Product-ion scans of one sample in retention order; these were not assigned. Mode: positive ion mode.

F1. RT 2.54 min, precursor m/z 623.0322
| m/z | rel. int. |
|---|---|
| 125.9620 | 4 |
| 289.9297 | 6 |
| 290.9144 | 4 |
| 331.9422 | 9 |
| 351.9509 | 7 |
| 393.9616 | 15 |
| 413.9698 | 9 |
| 415.9643 | 8 |
| 455.9823 | 16 |
| 457.9812 | 4 |
| 475.9891 | 16 |
| 477.9843 | 32 |
| 540.0040 | 83 |
| 541.0055 | 8 |
| 558.0154 | 24 |
| 623.0325 | 100 |

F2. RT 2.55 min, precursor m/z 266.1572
| m/z | rel. int. |
|---|---|
| 102.0568 | 6 |
| 105.0364 | 7 |
| 119.0533 | 6 |
| 133.0729 | 8 |
| 134.0764 | 10 |
| 135.0892 | 5 |
| 136.9073 | 6 |
| 145.0234 | 9 |
| 148.9904 | 6 |
| 159.0906 | 5 |
| 203.1217 | 34 |
| 204.1248 | 7 |
| 205.1067 | 5 |
| 219.1551 | 100 |
| 220.1630 | 13 |
| 266.1569 | 95 |

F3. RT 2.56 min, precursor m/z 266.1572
| m/z | rel. int. |
|---|---|
| 71.0361 | 4 |
| 81.0315 | 6 |
| 82.0326 | 4 |
| 102.0573 | 4 |
| 105.0374 | 5 |
| 119.0546 | 5 |
| 122.0674 | 5 |
| 123.0912 | 5 |
| 145.0224 | 9 |
| 155.0648 | 4 |
| 159.0910 | 4 |
| 161.1088 | 9 |
| 187.0882 | 4 |
| 202.0878 | 5 |
| 203.1217 | 29 |
| 204.1219 | 4 |
| 209.1077 | 5 |
| 211.1299 | 6 |
| 219.1546 | 100 |
| 220.1557 | 15 |
| 221.1671 | 4 |
| 266.1572 | 98 |

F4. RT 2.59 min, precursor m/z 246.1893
| m/z | rel. int. |
|---|---|
| 79.0175 | 3 |
| 81.0342 | 4 |
| 83.0495 | 6 |
| 93.0359 | 6 |
| 95.0516 | 5 |
| 97.0672 | 4 |
| 107.0536 | 8 |
| 111.0493 | 4 |
| 116.0397 | 14 |
| 117.0476 | 17 |
| 121.0707 | 10 |
| 134.0526 | 100 |
| 135.0553 | 4 |
| 135.0877 | 3 |
| 138.1011 | 3 |
| 163.1219 | 7 |
| 180.1513 | 13 |

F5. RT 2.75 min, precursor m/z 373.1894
| m/z | rel. int. |
|---|---|
| 107.0536 | 2 |
| 145.0731 | 4 |
| 147.0586 | 2 |
| 157.0752 | 3 |
| 175.0470 | 3 |
| 191.0864 | 3 |
| 211.0923 | 3 |
| 216.1061 | 3 |
| 217.0641 | 2 |
| 274.9107 | 2 |
| 286.9223 | 2 |
| 301.1230 | 2 |
| 317.1290 | 3 |
| 325.1292 | 12 |
| 331.2096 | 2 |
| 333.1936 | 2 |
| 355.1765 | 21 |
| 356.1866 | 4 |
| 357.1910 | 3 |
| 358.2019 | 2 |
| 371.1736 | 9 |
| 373.1883 | 100 |

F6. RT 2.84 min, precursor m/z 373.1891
| m/z | rel. int. |
|---|---|
| 135.0519 | 2 |
| 161.0730 | 1 |
| 163.0480 | 2 |
| 167.0837 | 1 |
| 180.0813 | 2 |
| 235.1099 | 1 |
| 244.0892 | 1 |
| 311.1851 | 2 |
| 313.1279 | 1 |
| 327.1484 | 2 |
| 329.1984 | 1 |
| 355.1765 | 29 |
| 356.1796 | 5 |
| 371.1710 | 3 |
| 373.1895 | 100 |

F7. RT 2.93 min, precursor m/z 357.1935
| m/z | rel. int. |
|---|---|
| 84.9246 | 5 |
| 119.0547 | 6 |
| 171.0920 | 5 |
| 180.0214 | 4 |
| 182.0826 | 4 |
| 202.0840 | 6 |
| 203.0826 | 5 |
| 219.0358 | 5 |
| 245.1325 | 7 |
| 275.0476 | 5 |
| 317.1407 | 6 |
| 341.1919 | 5 |
| 355.1298 | 4 |
| 355.1749 | 27 |
| 357.1930 | 100 |

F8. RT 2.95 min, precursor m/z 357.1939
| m/z | rel. int. |
|---|---|
| 81.0333 | 7 |
| 105.0392 | 7 |
| 121.0717 | 6 |
| 123.0839 | 9 |
| 127.0189 | 5 |
| 133.0727 | 10 |
| 145.0269 | 5 |
| 159.0526 | 7 |
| 168.9981 | 5 |
| 171.0941 | 5 |
| 177.1123 | 4 |
| 202.0880 | 11 |
| 204.9437 | 5 |
| 213.1417 | 7 |
| 219.0803 | 5 |
| 233.1365 | 7 |
| 239.1190 | 5 |
| 327.1794 | 7 |
| 355.1784 | 17 |
| 355.2146 | 7 |
| 357.1922 | 100 |

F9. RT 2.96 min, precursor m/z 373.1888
| m/z | rel. int. |
|---|---|
| 135.0119 | 3 |
| 149.0706 | 3 |
| 158.0805 | 3 |
| 173.1102 | 4 |
| 187.0538 | 5 |
| 189.0691 | 3 |
| 201.0700 | 9 |
| 217.0991 | 3 |
| 243.1190 | 7 |
| 247.0839 | 4 |
| 263.1662 | 3 |
| 271.1165 | 4 |
| 297.1291 | 8 |
| 325.1285 | 17 |
| 339.1464 | 14 |
| 354.1654 | 3 |
| 355.1751 | 13 |
| 357.1648 | 3 |
| 357.1893 | 5 |
| 371.1725 | 18 |
| 371.2095 | 16 |
| 373.1890 | 100 |

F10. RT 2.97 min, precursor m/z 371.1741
| m/z | rel. int. |
|---|---|
| 105.0350 | 17 |
| 121.0337 | 17 |
| 167.0851 | 20 |
| 175.0485 | 20 |
| 201.0685 | 40 |
| 208.0783 | 19 |
| 243.0636 | 12 |
| 243.1172 | 63 |
| 246.9062 | 21 |
| 257.0975 | 24 |
| 297.1328 | 66 |
| 309.1653 | 12 |
| 311.1483 | 13 |
| 325.1297 | 100 |
| 339.1459 | 57 |
| 340.1468 | 13 |
| 353.1625 | 12 |
| 354.1691 | 34 |
| 355.1781 | 17 |
| 355.9447 | 24 |
| 369.1610 | 21 |
| 371.1723 | 70 |

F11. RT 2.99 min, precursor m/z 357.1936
| m/z | rel. int. |
|---|---|
| 83.8993 | 3 |
| 102.0586 | 5 |
| 121.0734 | 4 |
| 131.0579 | 3 |
| 143.0646 | 5 |
| 145.0338 | 5 |
| 145.0727 | 4 |
| 159.0565 | 3 |
| 159.0912 | 7 |
| 161.0754 | 4 |
| 188.8945 | 5 |
| 202.0905 | 5 |
| 211.1325 | 4 |
| 213.9955 | 3 |
| 329.1835 | 3 |
| 355.1767 | 30 |
| 357.1935 | 100 |

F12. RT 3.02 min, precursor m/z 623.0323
| m/z | rel. int. |
|---|---|
| 269.9225 | 4 |
| 289.9284 | 6 |
| 290.9115 | 4 |
| 331.9424 | 10 |
| 333.9380 | 4 |
| 351.9510 | 8 |
| 353.9479 | 4 |
| 373.9606 | 4 |
| 393.9629 | 16 |
| 413.9701 | 12 |
| 415.9647 | 12 |
| 455.9823 | 19 |
| 457.9803 | 4 |
| 475.9900 | 22 |
| 477.9857 | 34 |
| 478.9819 | 5 |
| 540.0037 | 89 |
| 541.0062 | 9 |
| 558.0148 | 29 |
| 559.0181 | 4 |
| 559.2471 | 6 |
| 623.0317 | 100 |

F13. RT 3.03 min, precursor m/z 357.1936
| m/z | rel. int. |
|---|---|
| 84.9234 | 5 |
| 93.0356 | 5 |
| 123.0868 | 8 |
| 131.0576 | 5 |
| 133.0388 | 5 |
| 145.0212 | 12 |
| 153.0753 | 5 |
| 169.0713 | 6 |
| 177.0705 | 5 |
| 188.8967 | 5 |
| 201.1068 | 5 |
| 202.0861 | 12 |
| 252.9066 | 9 |
| 275.0826 | 6 |
| 339.1833 | 12 |
| 355.1766 | 26 |
| 355.2119 | 13 |
| 357.1924 | 100 |

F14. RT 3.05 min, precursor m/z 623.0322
| m/z | rel. int. |
|---|---|
| 125.9632 | 4 |
| 269.9230 | 4 |
| 289.9290 | 7 |
| 290.9140 | 5 |
| 291.9249 | 5 |
| 329.9478 | 4 |
| 331.9421 | 10 |
| 351.9497 | 7 |
| 353.9449 | 6 |
| 393.9623 | 22 |
| 395.9591 | 4 |
| 413.9702 | 14 |
| 415.9641 | 15 |
| 455.9810 | 18 |
| 457.9785 | 6 |
| 475.9904 | 18 |
| 477.9850 | 36 |
| 478.9862 | 4 |
| 540.0039 | 97 |
| 541.0044 | 8 |
| 558.0156 | 32 |
| 623.0316 | 100 |

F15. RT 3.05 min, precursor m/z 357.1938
| m/z | rel. int. |
|---|---|
| 81.0341 | 7 |
| 102.0580 | 6 |
| 123.0892 | 6 |
| 128.0418 | 5 |
| 131.0585 | 5 |
| 139.0467 | 5 |
| 143.0652 | 4 |
| 161.0692 | 5 |
| 184.1016 | 5 |
| 201.1055 | 6 |
| 202.0860 | 6 |
| 270.9780 | 5 |
| 281.1798 | 8 |
| 311.1479 | 4 |
| 339.1798 | 8 |
| 341.1971 | 4 |
| 355.1752 | 40 |
| 357.1935 | 100 |

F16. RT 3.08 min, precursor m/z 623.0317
| m/z | rel. int. |
|---|---|
| 331.9431 | 7 |
| 351.9497 | 7 |
| 393.9629 | 14 |
| 413.9686 | 8 |
| 415.9647 | 8 |
| 455.9807 | 16 |
| 457.9769 | 4 |
| 475.9862 | 16 |
| 477.9854 | 26 |
| 540.0041 | 78 |
| 541.0041 | 9 |
| 558.0137 | 26 |
| 623.0309 | 100 |

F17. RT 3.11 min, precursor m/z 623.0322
| m/z | rel. int. |
|---|---|
| 289.9298 | 5 |
| 331.9428 | 10 |
| 351.9512 | 7 |
| 393.9620 | 15 |
| 413.9684 | 8 |
| 415.9636 | 11 |
| 455.9830 | 16 |
| 457.9804 | 5 |
| 475.9901 | 17 |
| 477.9841 | 33 |
| 540.0025 | 84 |
| 541.0063 | 9 |
| 558.0143 | 28 |
| 623.0311 | 100 |

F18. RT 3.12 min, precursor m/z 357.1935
| m/z | rel. int. |
|---|---|
| 81.0331 | 7 |
| 84.9259 | 5 |
| 93.0347 | 4 |
| 123.0902 | 4 |
| 135.0521 | 4 |
| 173.0755 | 4 |
| 175.0913 | 3 |
| 177.0656 | 5 |
| 194.0872 | 4 |
| 220.9451 | 3 |
| 222.1095 | 3 |
| 339.1874 | 7 |
| 355.1729 | 14 |
| 355.2093 | 6 |
| 357.1941 | 100 |

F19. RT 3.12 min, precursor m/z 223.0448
| m/z | rel. int. |
|---|---|
| 73.0081 | 9 |
| 74.9883 | 8 |
| 89.9796 | 6 |
| 91.0191 | 9 |
| 109.0324 | 9 |
| 132.9925 | 6 |
| 140.9333 | 7 |
| 152.9275 | 7 |
| 152.9914 | 8 |
| 169.0115 | 7 |
| 188.9990 | 9 |
| 190.9782 | 41 |
| 191.9796 | 19 |
| 194.9749 | 8 |
| 196.9599 | 9 |
| 207.0118 | 78 |
| 208.0097 | 8 |
| 208.9924 | 100 |
| 209.9975 | 9 |
| 210.9902 | 10 |
| 213.9391 | 7 |

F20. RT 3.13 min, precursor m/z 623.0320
| m/z | rel. int. |
|---|---|
| 331.9414 | 9 |
| 351.9494 | 7 |
| 393.9626 | 17 |
| 413.9693 | 12 |
| 415.9664 | 10 |
| 455.9843 | 19 |
| 457.9796 | 5 |
| 475.9881 | 17 |
| 477.9845 | 32 |
| 540.0034 | 84 |
| 541.0099 | 11 |
| 558.0162 | 28 |
| 559.0190 | 4 |
| 623.0320 | 100 |

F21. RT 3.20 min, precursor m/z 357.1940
| m/z | rel. int. |
|---|---|
| 105.0357 | 5 |
| 133.0715 | 4 |
| 145.0745 | 5 |
| 147.0069 | 4 |
| 147.0555 | 4 |
| 175.0886 | 5 |
| 189.0674 | 5 |
| 191.0851 | 5 |
| 199.0507 | 5 |
| 202.0901 | 8 |
| 224.9194 | 5 |
| 228.1018 | 5 |
| 282.1221 | 5 |
| 288.1466 | 5 |
| 289.0318 | 4 |
| 311.1884 | 4 |
| 313.1683 | 10 |
| 327.0866 | 5 |
| 339.1856 | 12 |
| 341.1991 | 16 |
| 355.1822 | 22 |
| 357.1934 | 100 |

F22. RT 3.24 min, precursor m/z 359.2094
| m/z | rel. int. |
|---|---|
| 105.0375 | 1 |
| 119.0549 | 1 |
| 121.0719 | 1 |
| 130.0431 | 1 |
| 131.0584 | 1 |
| 133.0732 | 1 |
| 145.0218 | 2 |
| 145.0738 | 2 |
| 148.0575 | 1 |
| 157.0746 | 1 |
| 185.1105 | 1 |
| 191.0884 | 2 |
| 241.0316 | 1 |
| 266.1306 | 1 |
| 284.1380 | 1 |
| 288.1362 | 1 |
| 302.1487 | 1 |
| 318.0880 | 1 |
| 341.1971 | 18 |
| 342.2027 | 3 |
| 357.1927 | 17 |
| 359.2093 | 100 |

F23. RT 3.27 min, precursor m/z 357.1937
| m/z | rel. int. |
|---|---|
| 90.9430 | 3 |
| 123.0551 | 3 |
| 130.9736 | 3 |
| 143.0616 | 2 |
| 173.0703 | 2 |
| 191.0834 | 3 |
| 202.0827 | 3 |
| 206.9091 | 3 |
| 238.9323 | 2 |
| 245.1354 | 2 |
| 297.1650 | 3 |
| 299.1489 | 2 |
| 302.1560 | 3 |
| 339.1804 | 4 |
| 341.1959 | 5 |
| 355.1771 | 12 |
| 357.1945 | 100 |

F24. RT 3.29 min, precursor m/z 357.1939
| m/z | rel. int. |
|---|---|
| 79.0180 | 2 |
| 105.0379 | 2 |
| 109.0655 | 2 |
| 123.0497 | 3 |
| 133.0744 | 3 |
| 155.0613 | 2 |
| 163.0493 | 2 |
| 189.0702 | 2 |
| 191.0850 | 3 |
| 202.0838 | 3 |
| 285.0454 | 2 |
| 285.1683 | 2 |
| 301.1703 | 4 |
| 302.1710 | 2 |
| 324.7938 | 2 |
| 340.1892 | 2 |
| 341.1951 | 8 |
| 342.1994 | 2 |
| 355.1777 | 17 |
| 357.1924 | 100 |

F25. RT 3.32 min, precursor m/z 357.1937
| m/z | rel. int. |
|---|---|
| 102.0578 | 4 |
| 143.0606 | 3 |
| 145.0735 | 5 |
| 155.0596 | 2 |
| 159.0950 | 3 |
| 161.0713 | 4 |
| 163.0477 | 3 |
| 165.0644 | 4 |
| 171.0909 | 2 |
| 175.0459 | 2 |
| 195.0035 | 3 |
| 202.0814 | 3 |
| 273.1327 | 4 |
| 297.1364 | 5 |
| 299.1517 | 3 |
| 301.1645 | 5 |
| 311.1909 | 2 |
| 313.1926 | 3 |
| 327.1851 | 3 |
| 341.2010 | 3 |
| 355.1780 | 23 |
| 357.1939 | 100 |

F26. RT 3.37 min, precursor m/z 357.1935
| m/z | rel. int. |
|---|---|
| 119.0554 | 6 |
| 123.0866 | 8 |
| 131.0562 | 4 |
| 145.0709 | 5 |
| 147.0906 | 6 |
| 155.0844 | 4 |
| 156.9910 | 5 |
| 162.9371 | 5 |
| 187.0904 | 4 |
| 229.1358 | 4 |
| 239.1630 | 4 |
| 245.1322 | 5 |
| 285.8812 | 6 |
| 327.1833 | 6 |
| 329.1994 | 5 |
| 355.1804 | 15 |
| 357.1931 | 100 |

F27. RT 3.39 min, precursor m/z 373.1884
| m/z | rel. int. |
|---|---|
| 329.1813 | 9 |
| 371.1723 | 16 |
| 371.2307 | 100 |
| 373.1906 | 25 |

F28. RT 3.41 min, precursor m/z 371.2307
| m/z | rel. int. |
|---|---|
| 95.0503 | 1 |
| 100.9361 | 1 |
| 102.0587 | 1 |
| 107.0549 | 1 |
| 118.9520 | 1 |
| 133.0727 | 1 |
| 147.0938 | 1 |
| 155.0582 | 1 |
| 161.0348 | 1 |
| 202.0895 | 1 |
| 223.0457 | 1 |
| 224.9225 | 1 |
| 229.9037 | 1 |
| 276.9709 | 1 |
| 329.1827 | 14 |
| 330.1857 | 2 |
| 331.1825 | 1 |
| 341.1537 | 1 |
| 345.1979 | 2 |
| 355.9471 | 1 |
| 369.1546 | 2 |
| 371.2304 | 100 |

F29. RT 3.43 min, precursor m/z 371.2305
| m/z | rel. int. |
|---|---|
| 58.9183 | 1 |
| 91.0183 | 1 |
| 111.0474 | 1 |
| 131.0623 | 1 |
| 176.9990 | 1 |
| 186.9421 | 1 |
| 206.9078 | 1 |
| 219.0834 | 1 |
| 223.9346 | 1 |
| 245.1328 | 1 |
| 247.0014 | 1 |
| 247.9093 | 1 |
| 263.1935 | 1 |
| 329.1316 | 1 |
| 329.1824 | 15 |
| 330.1868 | 4 |
| 332.2172 | 1 |
| 339.1788 | 1 |
| 341.1620 | 1 |
| 351.9523 | 1 |
| 355.1740 | 1 |
| 371.2307 | 100 |

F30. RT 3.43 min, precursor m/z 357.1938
| m/z | rel. int. |
|---|---|
| 79.0148 | 5 |
| 107.0522 | 5 |
| 115.0246 | 5 |
| 123.0473 | 6 |
| 131.0559 | 5 |
| 133.0741 | 11 |
| 151.0857 | 5 |
| 157.0759 | 8 |
| 158.0805 | 9 |
| 169.0758 | 5 |
| 171.0547 | 6 |
| 171.0942 | 5 |
| 178.0529 | 5 |
| 188.8976 | 5 |
| 203.0507 | 6 |
| 225.1080 | 8 |
| 273.1306 | 12 |
| 274.1754 | 5 |
| 339.1788 | 8 |
| 341.2130 | 5 |
| 355.1754 | 51 |
| 357.1932 | 100 |

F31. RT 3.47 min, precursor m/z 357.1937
| m/z | rel. int. |
|---|---|
| 84.9231 | 7 |
| 99.0123 | 6 |
| 105.0364 | 7 |
| 109.0345 | 8 |
| 114.8921 | 5 |
| 139.0884 | 5 |
| 155.0639 | 7 |
| 178.9526 | 6 |
| 202.0857 | 8 |
| 204.9117 | 7 |
| 250.0946 | 6 |
| 299.1458 | 7 |
| 301.1619 | 8 |
| 355.1796 | 60 |
| 357.1924 | 100 |

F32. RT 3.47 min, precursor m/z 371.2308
| m/z | rel. int. |
|---|---|
| 79.0149 | 3 |
| 107.0553 | 3 |
| 137.0368 | 2 |
| 143.0575 | 3 |
| 145.0754 | 3 |
| 162.8965 | 2 |
| 179.0181 | 2 |
| 187.0487 | 2 |
| 188.8978 | 3 |
| 216.0550 | 3 |
| 246.0313 | 2 |
| 263.1983 | 3 |
| 264.2030 | 3 |
| 285.1750 | 2 |
| 285.9304 | 2 |
| 297.9734 | 3 |
| 299.1558 | 4 |
| 307.9771 | 2 |
| 327.1471 | 3 |
| 329.1842 | 11 |
| 330.1842 | 5 |
| 371.2315 | 100 |

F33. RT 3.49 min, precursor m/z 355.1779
| m/z | rel. int. |
|---|---|
| 99.0096 | 2 |
| 123.0533 | 2 |
| 143.0583 | 4 |
| 147.0496 | 2 |
| 163.0488 | 2 |
| 165.0665 | 2 |
| 172.8807 | 2 |
| 174.0840 | 2 |
| 177.1040 | 2 |
| 207.0814 | 2 |
| 209.1130 | 2 |
| 243.1229 | 2 |
| 284.1690 | 2 |
| 327.1854 | 2 |
| 337.1687 | 2 |
| 355.1779 | 100 |

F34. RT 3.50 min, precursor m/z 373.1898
| m/z | rel. int. |
|---|---|
| 95.0544 | 8 |
| 107.0548 | 10 |
| 123.0881 | 8 |
| 156.0665 | 7 |
| 163.0498 | 9 |
| 163.0850 | 8 |
| 167.0767 | 6 |
| 187.0536 | 9 |
| 203.0850 | 11 |
| 245.1259 | 6 |
| 263.1982 | 8 |
| 285.1704 | 7 |
| 288.9658 | 6 |
| 327.1443 | 18 |
| 329.1717 | 15 |
| 343.1736 | 9 |
| 345.2043 | 8 |
| 353.1447 | 6 |
| 355.1789 | 11 |
| 371.1733 | 75 |
| 371.2303 | 57 |
| 373.1892 | 100 |

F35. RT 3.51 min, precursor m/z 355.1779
| m/z | rel. int. |
|---|---|
| 79.0209 | 1 |
| 90.9413 | 2 |
| 111.0464 | 1 |
| 117.0399 | 2 |
| 119.0573 | 2 |
| 121.0346 | 2 |
| 123.0512 | 2 |
| 135.0535 | 2 |
| 141.0430 | 2 |
| 142.0519 | 2 |
| 148.0598 | 2 |
| 175.0892 | 1 |
| 177.0680 | 2 |
| 202.0916 | 2 |
| 205.0762 | 2 |
| 214.9318 | 2 |
| 224.1327 | 1 |
| 300.8456 | 2 |
| 301.1605 | 2 |
| 311.1462 | 3 |
| 339.1813 | 2 |
| 355.1787 | 100 |

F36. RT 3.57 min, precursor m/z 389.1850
| m/z | rel. int. |
|---|---|
| 95.0515 | 6 |
| 133.0723 | 7 |
| 135.0533 | 5 |
| 163.0504 | 6 |
| 175.0481 | 5 |
| 177.0637 | 9 |
| 201.0661 | 7 |
| 202.0887 | 5 |
| 261.0932 | 94 |
| 262.0959 | 6 |
| 313.1651 | 100 |
| 314.1687 | 12 |
| 327.1445 | 17 |
| 328.1509 | 4 |
| 329.1501 | 7 |
| 355.1810 | 10 |
| 357.1554 | 47 |
| 359.2097 | 8 |
| 373.1888 | 5 |
| 387.1682 | 13 |
| 387.2102 | 22 |
| 389.1866 | 48 |

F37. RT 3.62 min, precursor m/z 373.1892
| m/z | rel. int. |
|---|---|
| 58.9213 | 2 |
| 81.0317 | 3 |
| 91.0205 | 4 |
| 105.0398 | 3 |
| 125.0646 | 3 |
| 133.0719 | 2 |
| 145.0204 | 2 |
| 155.0565 | 2 |
| 158.0845 | 2 |
| 159.0406 | 2 |
| 160.0609 | 2 |
| 169.0782 | 3 |
| 171.0953 | 2 |
| 188.8964 | 2 |
| 229.9012 | 2 |
| 247.9182 | 4 |
| 327.1435 | 3 |
| 329.1599 | 6 |
| 355.9432 | 3 |
| 371.1722 | 8 |
| 371.2201 | 3 |
| 373.1906 | 100 |

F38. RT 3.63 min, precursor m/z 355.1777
| m/z | rel. int. |
|---|---|
| 84.0448 | 6 |
| 109.0364 | 6 |
| 133.0714 | 6 |
| 142.0533 | 5 |
| 147.0832 | 6 |
| 157.0753 | 9 |
| 202.0884 | 9 |
| 230.1216 | 5 |
| 276.9406 | 6 |
| 294.8855 | 6 |
| 331.1977 | 5 |
| 355.1769 | 100 |

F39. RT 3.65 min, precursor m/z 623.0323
| m/z | rel. int. |
|---|---|
| 287.9343 | 4 |
| 289.9270 | 6 |
| 331.9420 | 10 |
| 351.9493 | 7 |
| 353.9458 | 5 |
| 393.9627 | 20 |
| 395.9594 | 4 |
| 413.9688 | 12 |
| 415.9651 | 11 |
| 455.9816 | 14 |
| 457.9777 | 5 |
| 475.9892 | 19 |
| 477.9847 | 31 |
| 540.0043 | 79 |
| 541.0063 | 8 |
| 558.0140 | 25 |
| 559.0173 | 4 |
| 623.0319 | 100 |

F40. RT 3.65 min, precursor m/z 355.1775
| m/z | rel. int. |
|---|---|
| 91.0202 | 4 |
| 105.0398 | 5 |
| 123.0533 | 4 |
| 149.1035 | 4 |
| 157.0752 | 4 |
| 186.9015 | 7 |
| 187.0890 | 4 |
| 201.1084 | 4 |
| 252.9386 | 4 |
| 257.1381 | 4 |
| 276.8771 | 5 |
| 285.1695 | 6 |
| 339.1841 | 7 |
| 353.1752 | 6 |
| 355.1766 | 100 |

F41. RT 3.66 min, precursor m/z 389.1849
| m/z | rel. int. |
|---|---|
| 107.0532 | 3 |
| 151.0865 | 4 |
| 177.0643 | 5 |
| 205.1100 | 6 |
| 207.0779 | 4 |
| 223.0089 | 4 |
| 239.1624 | 4 |
| 261.0935 | 100 |
| 262.0981 | 12 |
| 263.1011 | 5 |
| 299.1409 | 4 |
| 313.1643 | 69 |
| 314.1655 | 10 |
| 355.1751 | 6 |
| 357.1571 | 66 |
| 358.1620 | 11 |
| 359.1647 | 5 |
| 371.1705 | 4 |
| 371.2103 | 4 |
| 387.1661 | 6 |
| 387.1993 | 8 |
| 389.1853 | 52 |

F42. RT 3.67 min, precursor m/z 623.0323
| m/z | rel. int. |
|---|---|
| 269.9208 | 5 |
| 289.9287 | 6 |
| 331.9424 | 9 |
| 351.9492 | 6 |
| 353.9464 | 4 |
| 373.9557 | 4 |
| 393.9640 | 19 |
| 413.9687 | 11 |
| 415.9657 | 12 |
| 455.9807 | 18 |
| 457.9783 | 6 |
| 475.9907 | 18 |
| 477.9853 | 31 |
| 540.0037 | 83 |
| 541.0052 | 10 |
| 558.0154 | 28 |
| 623.0319 | 100 |

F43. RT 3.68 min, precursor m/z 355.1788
| m/z | rel. int. |
|---|---|
| 97.0303 | 5 |
| 105.0379 | 10 |
| 145.0183 | 8 |
| 147.0945 | 7 |
| 159.0894 | 6 |
| 162.8930 | 5 |
| 179.0813 | 7 |
| 182.0529 | 5 |
| 202.1147 | 5 |
| 216.1015 | 5 |
| 234.9165 | 5 |
| 295.1766 | 4 |
| 312.9031 | 5 |
| 325.1673 | 11 |
| 339.1778 | 8 |
| 353.1580 | 5 |
| 353.2112 | 5 |
| 355.1770 | 100 |

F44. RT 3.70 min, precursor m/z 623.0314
| m/z | rel. int. |
|---|---|
| 269.9203 | 4 |
| 287.9342 | 4 |
| 289.9291 | 6 |
| 290.9133 | 4 |
| 331.9421 | 11 |
| 333.9403 | 4 |
| 351.9492 | 7 |
| 353.9460 | 4 |
| 393.9637 | 22 |
| 413.9686 | 14 |
| 415.9668 | 11 |
| 455.9825 | 21 |
| 457.9774 | 5 |
| 475.9895 | 21 |
| 477.9842 | 36 |
| 540.0045 | 92 |
| 541.0080 | 12 |
| 558.0139 | 30 |
| 559.0180 | 4 |
| 623.0318 | 100 |

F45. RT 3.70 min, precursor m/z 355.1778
| m/z | rel. int. |
|---|---|
| 90.9445 | 4 |
| 93.0378 | 4 |
| 97.0330 | 4 |
| 105.0378 | 5 |
| 109.0324 | 4 |
| 127.0510 | 4 |
| 131.0573 | 4 |
| 133.0745 | 8 |
| 135.0542 | 6 |
| 145.0225 | 4 |
| 145.0729 | 6 |
| 163.0480 | 6 |
| 175.0499 | 7 |
| 215.0383 | 4 |
| 245.0997 | 4 |
| 311.1479 | 37 |
| 311.1835 | 5 |
| 325.1623 | 13 |
| 326.1783 | 6 |
| 339.1785 | 5 |
| 353.1631 | 5 |
| 355.1769 | 100 |

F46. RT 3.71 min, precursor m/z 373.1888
| m/z | rel. int. |
|---|---|
| 91.0201 | 8 |
| 100.9375 | 9 |
| 119.0531 | 9 |
| 131.0583 | 7 |
| 133.0715 | 10 |
| 153.0696 | 7 |
| 157.0762 | 8 |
| 160.0610 | 9 |
| 162.9947 | 6 |
| 214.8928 | 6 |
| 257.0994 | 7 |
| 307.2074 | 7 |
| 311.1513 | 7 |
| 327.1425 | 6 |
| 329.1598 | 8 |
| 341.1597 | 9 |
| 355.1738 | 7 |
| 356.1830 | 7 |
| 371.1687 | 22 |
| 371.2044 | 13 |
| 371.2607 | 11 |
| 373.1906 | 100 |

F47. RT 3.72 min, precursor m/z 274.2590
| m/z | rel. int. |
|---|---|
| 70.0261 | 5 |
| 79.0188 | 2 |
| 84.9220 | 2 |
| 88.0403 | 10 |
| 106.0526 | 7 |
| 131.0189 | 2 |
| 140.8901 | 2 |
| 145.0752 | 2 |
| 158.9014 | 6 |
| 171.0947 | 3 |
| 174.9755 | 2 |
| 186.9019 | 2 |
| 209.1065 | 2 |
| 212.2198 | 2 |
| 230.2282 | 3 |
| 256.2483 | 23 |
| 274.2588 | 100 |

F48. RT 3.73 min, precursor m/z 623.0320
| m/z | rel. int. |
|---|---|
| 269.9217 | 5 |
| 287.9336 | 5 |
| 289.9280 | 4 |
| 290.9118 | 4 |
| 331.9415 | 9 |
| 333.9400 | 4 |
| 351.9494 | 7 |
| 353.9428 | 5 |
| 373.9559 | 5 |
| 393.9629 | 18 |
| 413.9685 | 12 |
| 415.9668 | 11 |
| 455.9823 | 16 |
| 457.9789 | 7 |
| 475.9887 | 20 |
| 477.9845 | 31 |
| 478.9827 | 5 |
| 540.0031 | 78 |
| 541.0068 | 11 |
| 558.0150 | 26 |
| 623.0315 | 100 |

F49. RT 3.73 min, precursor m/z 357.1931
| m/z | rel. int. |
|---|---|
| 84.9249 | 10 |
| 105.0384 | 7 |
| 121.0402 | 5 |
| 123.0525 | 5 |
| 123.0833 | 5 |
| 129.0384 | 6 |
| 135.0520 | 9 |
| 145.0696 | 5 |
| 155.0161 | 5 |
| 159.0548 | 5 |
| 159.0929 | 6 |
| 171.0397 | 7 |
| 183.0938 | 8 |
| 188.8990 | 5 |
| 199.0873 | 9 |
| 202.0874 | 7 |
| 281.1723 | 7 |
| 287.1398 | 9 |
| 311.1480 | 8 |
| 341.1974 | 8 |
| 355.1759 | 54 |
| 357.1926 | 100 |

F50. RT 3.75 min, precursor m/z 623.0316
| m/z | rel. int. |
|---|---|
| 287.9312 | 4 |
| 289.9293 | 5 |
| 290.9130 | 5 |
| 331.9413 | 13 |
| 333.9397 | 4 |
| 351.9502 | 8 |
| 373.9552 | 4 |
| 393.9646 | 17 |
| 395.9585 | 4 |
| 413.9708 | 12 |
| 415.9662 | 11 |
| 455.9828 | 18 |
| 457.9800 | 6 |
| 475.9899 | 21 |
| 477.9857 | 33 |
| 478.9846 | 4 |
| 540.0034 | 91 |
| 541.0077 | 9 |
| 558.0151 | 30 |
| 623.0322 | 100 |

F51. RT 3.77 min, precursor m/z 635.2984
| m/z | rel. int. |
|---|---|
| 261.0916 | 2 |
| 261.1347 | 2 |
| 262.0940 | 2 |
| 289.1281 | 2 |
| 291.0738 | 2 |
| 303.1849 | 2 |
| 305.1237 | 2 |
| 307.1349 | 5 |
| 315.1433 | 2 |
| 317.1267 | 2 |
| 321.1214 | 2 |
| 332.8845 | 2 |
| 333.1957 | 2 |
| 337.1539 | 3 |
| 373.1953 | 2 |
| 486.1935 | 2 |
| 573.2623 | 2 |
| 575.2755 | 6 |
| 605.2892 | 42 |
| 606.2902 | 12 |
| 607.2990 | 3 |
| 635.2977 | 100 |

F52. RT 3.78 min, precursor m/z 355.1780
| m/z | rel. int. |
|---|---|
| 95.0179 | 6 |
| 95.0499 | 4 |
| 107.0514 | 5 |
| 119.0536 | 5 |
| 121.0741 | 4 |
| 135.0880 | 4 |
| 147.0573 | 6 |
| 154.9742 | 4 |
| 185.0703 | 5 |
| 209.0253 | 5 |
| 220.9104 | 5 |
| 241.0623 | 4 |
| 252.1612 | 4 |
| 255.1210 | 5 |
| 321.0899 | 4 |
| 325.1740 | 7 |
| 326.1685 | 5 |
| 355.1781 | 100 |

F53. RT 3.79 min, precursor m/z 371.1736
| m/z | rel. int. |
|---|---|
| 188.0218 | 16 |
| 199.0545 | 5 |
| 203.1199 | 4 |
| 227.0849 | 3 |
| 255.0833 | 5 |
| 311.1459 | 10 |
| 325.1281 | 100 |
| 326.1327 | 14 |
| 339.1461 | 29 |
| 340.1488 | 4 |
| 353.1646 | 5 |
| 369.1591 | 5 |
| 369.1952 | 4 |
| 371.1749 | 10 |

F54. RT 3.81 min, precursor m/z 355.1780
| m/z | rel. int. |
|---|---|
| 81.0338 | 7 |
| 84.9248 | 5 |
| 105.0383 | 8 |
| 123.0489 | 5 |
| 143.0583 | 13 |
| 145.0756 | 9 |
| 157.0752 | 5 |
| 163.0862 | 5 |
| 163.1233 | 5 |
| 177.0656 | 4 |
| 179.0742 | 5 |
| 186.9465 | 5 |
| 248.8926 | 4 |
| 297.1701 | 5 |
| 311.1482 | 7 |
| 325.1735 | 4 |
| 327.1790 | 5 |
| 355.1773 | 100 |

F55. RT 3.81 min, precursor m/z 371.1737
| m/z | rel. int. |
|---|---|
| 91.0191 | 4 |
| 95.0525 | 4 |
| 99.0134 | 5 |
| 159.0126 | 4 |
| 188.0216 | 16 |
| 224.9241 | 5 |
| 227.0826 | 5 |
| 247.9217 | 9 |
| 255.1201 | 4 |
| 268.9054 | 5 |
| 271.9155 | 7 |
| 288.9682 | 5 |
| 313.9326 | 4 |
| 325.1288 | 100 |
| 326.1314 | 22 |
| 339.1511 | 18 |
| 341.1630 | 5 |
| 353.1620 | 21 |
| 354.1707 | 10 |
| 355.1759 | 6 |
| 369.1580 | 22 |
| 371.1723 | 43 |

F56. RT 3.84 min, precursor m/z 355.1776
| m/z | rel. int. |
|---|---|
| 93.0369 | 6 |
| 124.0899 | 3 |
| 129.0424 | 3 |
| 133.0736 | 3 |
| 135.0898 | 3 |
| 148.0585 | 4 |
| 149.0710 | 3 |
| 155.0397 | 4 |
| 157.0769 | 4 |
| 163.0853 | 4 |
| 171.0927 | 4 |
| 181.0722 | 3 |
| 191.0257 | 3 |
| 202.0831 | 3 |
| 237.1140 | 3 |
| 245.0676 | 4 |
| 265.0607 | 6 |
| 312.9000 | 4 |
| 317.1166 | 3 |
| 325.1689 | 3 |
| 353.2209 | 3 |
| 355.1765 | 100 |

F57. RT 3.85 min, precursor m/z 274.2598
| m/z | rel. int. |
|---|---|
| 70.0260 | 4 |
| 88.0403 | 6 |
| 97.0333 | 3 |
| 100.0425 | 2 |
| 102.0597 | 4 |
| 106.0544 | 15 |
| 130.9744 | 2 |
| 133.0753 | 2 |
| 159.0921 | 3 |
| 170.0852 | 2 |
| 176.9633 | 2 |
| 177.0018 | 3 |
| 184.9654 | 2 |
| 190.9995 | 2 |
| 213.1416 | 3 |
| 223.0652 | 2 |
| 230.2277 | 2 |
| 246.1524 | 2 |
| 254.2311 | 3 |
| 256.2474 | 22 |
| 257.2480 | 3 |
| 274.2591 | 100 |

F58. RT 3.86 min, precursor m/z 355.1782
| m/z | rel. int. |
|---|---|
| 91.0168 | 4 |
| 95.0521 | 4 |
| 105.0379 | 3 |
| 109.0333 | 3 |
| 119.0529 | 2 |
| 145.0223 | 2 |
| 161.1067 | 2 |
| 162.8937 | 3 |
| 162.9820 | 4 |
| 173.0736 | 2 |
| 188.8975 | 4 |
| 205.0259 | 3 |
| 211.0861 | 2 |
| 220.9436 | 2 |
| 243.0746 | 2 |
| 245.0641 | 3 |
| 256.2115 | 5 |
| 325.1308 | 2 |
| 335.1728 | 3 |
| 339.1714 | 2 |
| 353.1705 | 3 |
| 355.1782 | 100 |

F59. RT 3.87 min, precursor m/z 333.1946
| m/z | rel. int. |
|---|---|
| 91.0192 | 14 |
| 93.0355 | 16 |
| 95.0509 | 15 |
| 105.0374 | 25 |
| 107.0527 | 22 |
| 119.0561 | 16 |
| 121.0719 | 27 |
| 131.0575 | 16 |
| 133.0719 | 21 |
| 135.0515 | 21 |
| 143.0578 | 13 |
| 145.0740 | 21 |
| 147.0907 | 16 |
| 149.0695 | 18 |
| 157.0751 | 15 |
| 159.0933 | 26 |
| 161.0721 | 18 |
| 163.0498 | 13 |
| 171.0934 | 16 |
| 177.0678 | 100 |
| 178.0727 | 13 |
| 181.0642 | 15 |

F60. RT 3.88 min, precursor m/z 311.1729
| m/z | rel. int. |
|---|---|
| 111.0134 | 8 |
| 125.0315 | 5 |
| 153.0290 | 21 |
| 163.0885 | 4 |
| 181.0269 | 5 |
| 181.1002 | 7 |
| 191.0849 | 12 |
| 209.0970 | 100 |
| 210.1007 | 10 |
| 237.0945 | 17 |

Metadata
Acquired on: maXis
Run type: blank
Method: C18 reverse phase, ESI positive, maXis
Title: Sarcophyton coral samples from Palau
Accession: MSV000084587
